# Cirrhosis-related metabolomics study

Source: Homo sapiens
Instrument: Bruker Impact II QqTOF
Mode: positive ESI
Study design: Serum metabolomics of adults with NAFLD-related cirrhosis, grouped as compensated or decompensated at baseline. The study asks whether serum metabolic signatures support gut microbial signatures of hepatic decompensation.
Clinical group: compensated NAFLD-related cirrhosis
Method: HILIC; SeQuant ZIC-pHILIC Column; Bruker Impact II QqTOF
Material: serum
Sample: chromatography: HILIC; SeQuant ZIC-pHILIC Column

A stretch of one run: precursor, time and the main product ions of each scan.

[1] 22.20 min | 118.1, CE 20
118.1 : 100.00

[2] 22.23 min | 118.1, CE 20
118.1 : 100.00

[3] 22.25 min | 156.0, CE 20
99.0 : 100.00

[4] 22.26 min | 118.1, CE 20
118.1 : 100.00

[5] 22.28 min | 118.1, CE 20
118.1 : 100.00

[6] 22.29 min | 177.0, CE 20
118.1 : 100.00

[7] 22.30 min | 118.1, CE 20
118.1 : 100.00

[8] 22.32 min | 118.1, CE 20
118.1 : 100.00

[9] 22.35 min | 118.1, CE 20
118.1 : 100.00

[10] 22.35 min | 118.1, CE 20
118.1 : 100.00

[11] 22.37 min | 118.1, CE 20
118.1 : 100.00

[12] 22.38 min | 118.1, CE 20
118.1 : 100.00

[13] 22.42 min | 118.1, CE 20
118.1 : 100.00

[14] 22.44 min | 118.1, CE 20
118.1 : 100.00

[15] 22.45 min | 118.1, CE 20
118.1 : 100.00

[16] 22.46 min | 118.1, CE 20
118.1 : 100.00

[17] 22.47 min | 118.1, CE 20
118.1 : 100.00

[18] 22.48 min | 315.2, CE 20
315.2 : 100.00

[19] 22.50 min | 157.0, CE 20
99.0 : 100.00

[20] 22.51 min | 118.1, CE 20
118.1 : 100.00

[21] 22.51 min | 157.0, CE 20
99.0 : 100.00

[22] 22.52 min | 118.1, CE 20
72.1 : 38.99
118.1 : 100.00

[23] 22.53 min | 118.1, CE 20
118.1 : 100.00

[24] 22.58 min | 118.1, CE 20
118.1 : 100.00

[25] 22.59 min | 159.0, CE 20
99.0 : 100.00

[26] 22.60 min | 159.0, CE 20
99.0 : 100.00

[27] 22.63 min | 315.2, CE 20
315.2 : 100.00

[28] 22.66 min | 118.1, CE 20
118.1 : 100.00

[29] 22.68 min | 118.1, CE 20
118.1 : 100.00

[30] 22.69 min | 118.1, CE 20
118.1 : 100.00

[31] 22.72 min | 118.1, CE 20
118.1 : 100.00

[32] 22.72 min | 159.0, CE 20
99.0 : 100.00

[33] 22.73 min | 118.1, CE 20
118.1 : 100.00

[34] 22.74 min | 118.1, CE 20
118.1 : 100.00

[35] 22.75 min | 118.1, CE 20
118.1 : 100.00

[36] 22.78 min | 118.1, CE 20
118.1 : 100.00

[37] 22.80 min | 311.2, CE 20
311.2 : 100.00

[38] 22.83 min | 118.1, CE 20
118.1 : 100.00

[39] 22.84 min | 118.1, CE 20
118.1 : 100.00

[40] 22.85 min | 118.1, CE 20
118.1 : 100.00
